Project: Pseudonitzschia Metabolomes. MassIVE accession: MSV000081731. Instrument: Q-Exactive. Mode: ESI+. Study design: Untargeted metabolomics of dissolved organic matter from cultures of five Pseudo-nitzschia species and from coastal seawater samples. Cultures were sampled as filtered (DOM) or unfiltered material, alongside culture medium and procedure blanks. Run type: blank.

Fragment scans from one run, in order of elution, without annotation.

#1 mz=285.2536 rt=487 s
85.0650 (40), 88.1123 (104), 170.1542 (535), 197.1651 (44), 198.1491 (999), 267.2431 (21), 285.2536 (209)

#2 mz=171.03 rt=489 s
78.9973 (88), 88.9528 (25), 89.0711 (23), 97.0078 (733), 102.0131 (26), 120.0238 (445), 130.0082 (561), 148.0187 (999)

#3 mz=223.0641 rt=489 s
149.0234 (32), 158.9709 (39), 166.9716 (31), 174.9851 (31), 176.9809 (991), 178.9714 (480), 181.9862 (42), 194.9661 (72), 194.9914 (235), 199.9969 (999), 223.0637 (149)

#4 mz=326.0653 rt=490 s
142.1593 (80), 227.0353 (59), 270.9870 (82), 283.0420 (106), 284.8940 (54), 285.0409 (105), 287.0175 (350), 288.9964 (133), 301.0532 (79), 302.9047 (65), 302.9458 (194), 303.0493 (337), 305.0283 (999), 320.9574 (65)

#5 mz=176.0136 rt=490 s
78.9973 (40), 97.0078 (259), 106.9921 (370), 125.0027 (999), 130.0080 (32), 148.0187 (92), 158.0032 (234), 166.0294 (80), 176.0137 (168)

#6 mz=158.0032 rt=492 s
78.9973 (90), 97.0077 (430), 106.9920 (402), 125.0026 (999), 130.0079 (27), 148.0186 (45), 158.0030 (20)

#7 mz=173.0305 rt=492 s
97.0077 (26), 99.0033 (114), 122.0193 (656), 132.0036 (222), 145.0354 (24), 150.0143 (999), 173.0302 (44)

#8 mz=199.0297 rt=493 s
78.9973 (35), 97.0077 (175), 106.9921 (415), 125.0027 (999), 130.0080 (25), 148.0186 (39), 158.0031 (474), 176.0136 (318)

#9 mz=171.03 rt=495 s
78.9973 (95), 88.9529 (27), 89.0712 (28), 97.0078 (736), 102.0131 (31), 120.0238 (442), 130.0081 (558), 148.0187 (999)

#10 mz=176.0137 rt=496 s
78.9973 (45), 97.0078 (268), 106.9921 (372), 125.0027 (999), 130.0081 (29), 138.0343 (20), 148.0187 (92), 158.0031 (241), 166.0293 (86), 176.0137 (176)

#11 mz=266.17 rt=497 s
175.0019 (41), 186.9776 (63), 196.9619 (887), 214.9726 (999), 222.9621 (81), 224.9570 (422), 228.2326 (120), 237.9893 (47), 242.9674 (467), 266.1722 (287)

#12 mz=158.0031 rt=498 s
78.9973 (88), 97.0077 (429), 106.9920 (407), 120.0237 (20), 125.0026 (999), 130.0079 (25), 148.0186 (43)

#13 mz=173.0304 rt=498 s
97.0077 (27), 99.0033 (111), 122.0193 (643), 132.0036 (227), 145.0354 (23), 150.0143 (999), 173.0302 (45)

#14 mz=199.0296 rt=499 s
78.9973 (38), 97.0077 (181), 106.9920 (410), 125.0026 (999), 130.0079 (25), 148.0186 (41), 158.0031 (477), 176.0136 (304)

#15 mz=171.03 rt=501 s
78.9973 (96), 88.9528 (23), 89.0711 (23), 97.0078 (739), 102.0130 (31), 120.0238 (439), 130.0081 (573), 148.0187 (999)

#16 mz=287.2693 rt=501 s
88.0760 (26), 226.2170 (999), 270.2436 (115), 287.2693 (208)

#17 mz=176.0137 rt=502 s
78.9973 (39), 97.0078 (258), 106.9921 (383), 125.0027 (999), 130.0081 (31), 138.0342 (21), 148.0187 (93), 158.0032 (236), 166.0293 (87), 176.0137 (175)

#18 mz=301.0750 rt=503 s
82.0091 (29), 168.0250 (60), 204.9701 (33), 208.9556 (171), 226.2171 (488), 235.2246 (41), 236.9498 (353), 244.9484 (52), 272.9442 (165), 301.0754 (999)

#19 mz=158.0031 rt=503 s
78.9972 (84), 97.0077 (430), 106.9920 (408), 125.0026 (999), 130.0079 (25), 148.0186 (43)

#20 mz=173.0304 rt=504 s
97.0077 (25), 99.0033 (108), 122.0193 (635), 132.0036 (222), 145.0354 (24), 150.0142 (999), 173.0302 (44)

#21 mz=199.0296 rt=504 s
78.9972 (40), 97.0077 (187), 106.9920 (424), 125.0026 (999), 130.0079 (24), 148.0186 (42), 158.0031 (493), 176.0136 (327)

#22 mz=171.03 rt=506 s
78.9973 (88), 88.9528 (24), 89.0711 (24), 97.0078 (727), 102.0130 (31), 120.0237 (427), 130.0081 (545), 148.0186 (999)

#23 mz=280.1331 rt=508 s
111.0443 (738), 169.0889 (660), 170.0967 (999), 222.0914 (21)

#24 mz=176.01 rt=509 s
78.9973 (40), 97.0078 (262), 106.9921 (373), 125.0027 (999), 130.0081 (32), 148.0187 (100), 158.0031 (232), 166.0294 (85), 176.0137 (173)

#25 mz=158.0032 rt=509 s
78.9973 (84), 97.0077 (436), 106.9920 (409), 120.0237 (20), 125.0026 (999), 130.0079 (27), 148.0186 (45)

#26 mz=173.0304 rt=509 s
97.0077 (25), 99.0033 (110), 122.0193 (639), 132.0036 (224), 145.0354 (23), 150.0143 (999), 173.0303 (44)

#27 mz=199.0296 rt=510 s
78.9973 (40), 97.0077 (185), 106.9920 (417), 125.0026 (999), 130.0080 (25), 148.0186 (42), 158.0031 (484), 176.0136 (317)

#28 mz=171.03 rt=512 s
78.9973 (81), 88.9527 (26), 89.0712 (26), 97.0078 (695), 102.0130 (30), 120.0238 (445), 130.0081 (543), 148.0187 (999)

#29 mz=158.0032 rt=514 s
78.9972 (84), 97.0077 (429), 106.9920 (400), 125.0026 (999), 130.0079 (25), 148.0186 (43), 158.0030 (20)

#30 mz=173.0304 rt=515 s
97.0077 (24), 99.0033 (114), 122.0193 (650), 132.0036 (222), 145.0354 (24), 150.0143 (999), 173.0303 (45)

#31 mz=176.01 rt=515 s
78.9973 (38), 97.0078 (260), 106.9921 (368), 125.0027 (999), 130.0081 (28), 138.0342 (26), 148.0187 (105), 158.0031 (231), 166.0293 (87), 176.0137 (173)

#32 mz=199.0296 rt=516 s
78.9972 (38), 97.0077 (178), 106.9920 (416), 125.0026 (999), 130.0080 (25), 148.0186 (42), 158.0031 (473), 176.0136 (312)

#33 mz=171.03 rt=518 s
78.9973 (88), 88.9528 (25), 89.0711 (24), 97.0078 (719), 102.0131 (32), 120.0238 (455), 130.0081 (553), 148.0187 (999)

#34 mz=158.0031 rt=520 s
78.9973 (80), 97.0077 (421), 106.9920 (396), 120.0237 (21), 125.0026 (999), 130.0079 (25), 148.0186 (43)

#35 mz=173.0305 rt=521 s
97.0077 (25), 99.0033 (111), 122.0193 (647), 132.0036 (224), 145.0354 (25), 150.0143 (999), 173.0303 (43)

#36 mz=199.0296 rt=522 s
78.9973 (36), 97.0077 (180), 106.9921 (425), 125.0026 (999), 130.0080 (25), 148.0187 (39), 158.0031 (466), 176.0136 (310)

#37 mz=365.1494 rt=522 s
97.0079 (23), 122.0194 (999), 145.0357 (44), 201.9763 (387), 219.9871 (164), 224.9928 (26)

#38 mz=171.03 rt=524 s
78.9973 (91), 88.9529 (27), 89.0711 (29), 97.0078 (743), 102.0131 (28), 120.0238 (455), 130.0081 (571), 148.0187 (999)

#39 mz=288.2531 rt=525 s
88.0760 (311), 100.0760 (11), 102.0552 (22), 112.8894 (10), 120.0657 (75), 242.2485 (379), 246.9447 (19), 249.7694 (12), 267.2269 (11), 269.0978 (12), 270.2435 (75), 288.2537 (999)

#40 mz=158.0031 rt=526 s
78.9973 (89), 97.0077 (435), 106.9920 (410), 125.0026 (999), 130.0080 (26), 148.0186 (46)

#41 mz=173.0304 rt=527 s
97.0077 (24), 99.0033 (111), 122.0193 (644), 132.0037 (220), 145.0354 (25), 150.0143 (999), 173.0303 (45)

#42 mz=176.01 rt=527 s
78.9974 (41), 97.0078 (257), 106.9921 (367), 125.0027 (999), 130.0081 (30), 138.0342 (23), 148.0187 (102), 158.0032 (227), 166.0293 (90), 176.0137 (170)

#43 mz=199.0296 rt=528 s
78.9973 (37), 97.0078 (182), 106.9921 (413), 125.0027 (999), 130.0080 (26), 148.0187 (41), 158.0031 (480), 176.0137 (310)

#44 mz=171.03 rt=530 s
78.9973 (86), 88.9528 (26), 89.0712 (22), 97.0078 (731), 102.0131 (31), 120.0238 (448), 130.0082 (574), 148.0187 (999)

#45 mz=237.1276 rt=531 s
81.0703 (206), 103.0544 (303), 127.1118 (531), 131.0493 (723), 131.0858 (435), 133.1013 (380), 145.1016 (265), 151.1121 (759), 159.0811 (298), 194.9671 (307), 195.9698 (286), 209.1328 (310), 219.1177 (999), 237.1281 (841)

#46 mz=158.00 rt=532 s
78.9973 (79), 97.0077 (414), 106.9921 (397), 120.0238 (20), 125.0026 (999), 130.0080 (27), 148.0186 (42)

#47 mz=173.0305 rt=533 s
97.0077 (26), 99.0033 (112), 122.0193 (630), 132.0036 (222), 145.0354 (23), 150.0143 (999), 173.0303 (44)

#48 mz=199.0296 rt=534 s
78.9973 (38), 97.0077 (183), 106.9920 (411), 125.0026 (999), 130.0081 (27), 148.0186 (43), 158.0031 (467), 176.0136 (311)

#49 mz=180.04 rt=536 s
90.9478 (77), 108.9584 (21), 113.9638 (509), 121.0287 (44), 124.0366 (20), 131.9744 (319), 141.0003 (33), 149.0236 (919), 150.0269 (57), 151.0285 (315), 152.0071 (72), 152.0313 (999), 154.9903 (31), 177.0549 (136)

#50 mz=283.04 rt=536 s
130.0100 (122), 149.0235 (269), 183.0234 (229), 186.0075 (501), 195.0127 (999), 201.0339 (239), 209.0285 (128), 211.0547 (518), 214.0388 (180), 223.0443 (456), 229.0652 (285), 251.0753 (191), 255.0444 (225), 257.0601 (109)

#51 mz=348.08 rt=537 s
84.9599 (147), 103.0068 (54), 121.0174 (47), 149.0239 (42), 197.0127 (93), 207.0331 (84), 225.0438 (752), 243.0542 (317), 251.0228 (429), 269.0334 (878), 287.0436 (42), 307.0487 (999), 325.0596 (694), 348.0760 (60)

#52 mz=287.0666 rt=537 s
149.0236 (999), 177.0548 (586), 187.0148 (32), 231.0047 (846), 241.0023 (34), 246.0818 (21), 249.0152 (206), 259.0358 (336), 287.0668 (125)

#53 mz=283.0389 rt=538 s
105.0336 (572), 149.0236 (689), 175.0347 (60), 177.0548 (434), 185.0191 (201), 187.0349 (117), 203.0296 (638), 213.0169 (101), 213.0504 (641), 229.0091 (759), 231.0609 (160), 240.2320 (41), 252.0247 (27), 257.0402 (999)

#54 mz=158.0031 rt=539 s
78.9973 (81), 97.0077 (428), 106.9920 (396), 120.0237 (20), 125.0026 (999), 130.0080 (27), 148.0186 (45)

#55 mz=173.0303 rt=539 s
97.0077 (27), 99.0033 (112), 122.0193 (653), 132.0036 (219), 145.0353 (25), 150.0142 (999), 173.0302 (49)

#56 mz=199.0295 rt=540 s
78.9972 (38), 97.0077 (181), 106.9920 (424), 125.0026 (999), 130.0080 (27), 148.0186 (46), 158.0030 (479), 176.0135 (318)

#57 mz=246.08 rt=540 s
140.0685 (53), 149.0232 (461), 150.0272 (235), 176.9710 (50), 177.0555 (35), 190.0858 (61), 195.0114 (48), 197.0130 (44), 213.0142 (51), 215.0240 (47), 222.9321 (88), 229.0096 (79), 241.0026 (183), 246.0822 (999)

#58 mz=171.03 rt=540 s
78.9973 (86), 88.9528 (29), 89.0712 (26), 97.0078 (703), 102.0130 (29), 120.0238 (429), 130.0081 (571), 148.0187 (999)

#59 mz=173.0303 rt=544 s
97.0077 (24), 99.0033 (109), 122.0193 (638), 132.0036 (222), 145.0354 (24), 150.0142 (999), 173.0302 (49)

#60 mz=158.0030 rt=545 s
78.9972 (86), 97.0077 (422), 106.9920 (398), 120.0236 (22), 125.0025 (999), 130.0079 (26), 148.0185 (47)

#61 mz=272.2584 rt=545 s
86.0602 (63), 100.0758 (144), 104.0706 (28), 254.2481 (999), 272.2586 (462)

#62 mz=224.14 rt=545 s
113.9638 (56), 131.9745 (27), 141.9588 (38), 146.0966 (217), 149.0236 (517), 150.0269 (999), 155.9748 (50), 159.9695 (53), 177.0548 (59), 177.9566 (35), 178.0582 (270), 200.9726 (38), 224.1439 (90)

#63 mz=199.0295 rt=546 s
78.9972 (39), 97.0077 (183), 106.9920 (423), 125.0026 (999), 130.0079 (25), 148.0185 (43), 158.0030 (476), 176.0135 (315)

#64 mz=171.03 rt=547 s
78.9973 (87), 88.9527 (24), 89.0711 (26), 97.0078 (708), 99.0807 (33), 102.0130 (32), 120.0238 (428), 130.0081 (558), 139.1120 (27), 148.0187 (999)

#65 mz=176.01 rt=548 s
78.9973 (43), 97.0078 (267), 106.9921 (362), 125.0027 (999), 130.0085 (39), 138.0344 (27), 148.0187 (106), 158.0031 (218), 166.0293 (111), 176.0136 (166)

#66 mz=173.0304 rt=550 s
97.0077 (25), 99.0033 (112), 122.0193 (646), 132.0036 (220), 145.0353 (26), 150.0142 (999), 173.0302 (49)

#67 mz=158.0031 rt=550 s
78.9973 (77), 97.0077 (412), 106.9920 (387), 120.0237 (23), 125.0026 (999), 130.0080 (30), 148.0186 (49), 158.0030 (20)

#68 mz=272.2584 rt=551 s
86.0602 (50), 100.0758 (144), 127.1120 (35), 151.1120 (34), 155.1071 (24), 237.1857 (66), 238.9557 (27), 248.9406 (22), 254.2481 (999), 272.2591 (331)

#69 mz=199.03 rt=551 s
78.9973 (36), 97.0077 (178), 106.9921 (411), 125.0026 (999), 130.0080 (26), 148.0186 (42), 158.0031 (472), 176.0136 (314)

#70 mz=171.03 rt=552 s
78.9973 (88), 88.9528 (30), 89.0711 (33), 97.0078 (724), 102.0131 (34), 120.0238 (443), 130.0081 (561), 148.0187 (999)

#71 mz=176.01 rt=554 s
78.9972 (36), 97.0077 (253), 106.9920 (360), 125.0026 (999), 130.0082 (40), 138.0342 (29), 148.0186 (120), 158.0031 (228), 166.0293 (121), 176.0136 (175)

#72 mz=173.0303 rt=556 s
97.0076 (26), 99.0033 (114), 122.0192 (640), 132.0035 (220), 145.0353 (27), 150.0142 (999), 173.0302 (49)

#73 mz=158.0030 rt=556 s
78.9973 (78), 97.0077 (428), 106.9920 (387), 120.0237 (22), 125.0026 (999), 130.0079 (28), 148.0186 (49)

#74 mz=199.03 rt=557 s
78.9972 (36), 97.0077 (184), 106.9920 (425), 125.0026 (999), 130.0080 (27), 148.0186 (46), 158.0030 (483), 176.0136 (315)

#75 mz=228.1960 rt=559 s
81.0701 (413), 83.0857 (350), 93.0700 (132), 95.0856 (999), 97.1013 (276), 109.1013 (656), 111.0805 (105), 119.0857 (193), 133.1013 (237), 147.1169 (138), 151.1483 (116), 175.1483 (725), 193.1589 (297), 228.1961 (118)

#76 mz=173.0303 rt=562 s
97.0077 (25), 99.0033 (112), 122.0192 (642), 132.0036 (218), 145.0353 (26), 150.0142 (999), 173.0302 (51)

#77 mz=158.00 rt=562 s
78.9973 (82), 97.0077 (441), 106.9920 (400), 120.0237 (22), 125.0026 (999), 130.0080 (30), 148.0186 (50)

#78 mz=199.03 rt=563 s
78.9972 (38), 97.0077 (187), 106.9920 (407), 125.0026 (999), 130.0080 (27), 148.0186 (47), 158.0030 (476), 176.0135 (322)

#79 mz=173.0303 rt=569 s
97.0077 (26), 99.0033 (112), 122.0193 (654), 132.0036 (219), 145.0354 (27), 150.0142 (999), 173.0302 (53)

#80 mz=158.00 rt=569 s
78.9972 (74), 97.0077 (429), 106.9920 (385), 120.0237 (23), 125.0026 (999), 130.0079 (30), 148.0186 (48)

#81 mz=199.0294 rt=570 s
78.9972 (35), 97.0077 (191), 106.9920 (407), 125.0026 (999), 130.0080 (26), 148.0186 (47), 158.0030 (474), 176.0135 (318)

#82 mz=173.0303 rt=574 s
97.0076 (28), 99.0033 (114), 122.0192 (660), 132.0036 (226), 145.0353 (30), 150.0142 (999), 173.0302 (54)

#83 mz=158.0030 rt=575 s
78.9973 (76), 97.0077 (429), 106.9920 (393), 120.0237 (22), 125.0026 (999), 130.0080 (31), 148.0186 (56)

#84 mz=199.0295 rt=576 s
78.9972 (33), 97.0077 (182), 106.9920 (404), 125.0026 (999), 130.0079 (29), 148.0185 (48), 158.0030 (469), 176.0135 (308)

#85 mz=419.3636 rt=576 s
95.0858 (63), 105.0700 (800), 117.0701 (308), 131.0858 (313), 145.1015 (175), 173.1324 (59), 265.0720 (139), 327.2321 (213), 337.2163 (57), 355.2277 (55), 355.3017 (56), 373.2386 (57), 384.3268 (999), 401.3521 (263)

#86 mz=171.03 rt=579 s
78.9973 (98), 88.9528 (20), 89.0711 (53), 97.0077 (745), 102.0131 (26), 120.0237 (463), 130.0081 (571), 143.0397 (21), 148.0186 (999)

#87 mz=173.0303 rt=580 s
97.0077 (25), 99.0033 (115), 122.0193 (635), 132.0036 (215), 145.0354 (32), 150.0143 (999), 173.0303 (56)

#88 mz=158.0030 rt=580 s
78.9973 (68), 97.0078 (424), 106.9921 (365), 120.0238 (24), 125.0027 (999), 130.0080 (30), 148.0186 (56)

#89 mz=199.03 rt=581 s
78.9973 (34), 97.0077 (179), 106.9921 (394), 111.1169 (77), 125.0027 (999), 130.0080 (30), 148.0186 (48), 158.0031 (479), 176.0136 (329)

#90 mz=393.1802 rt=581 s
97.0077 (32), 104.0085 (26), 122.0193 (999), 142.9387 (25), 145.0353 (51), 201.9761 (375), 219.9869 (129), 224.9923 (29), 311.1259 (66)

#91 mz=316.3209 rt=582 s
86.0966 (6), 100.1122 (112), 130.1228 (10), 130.1591 (7), 142.1592 (158), 168.1749 (56), 186.1855 (98), 260.2580 (5), 298.3103 (11), 316.3212 (999)
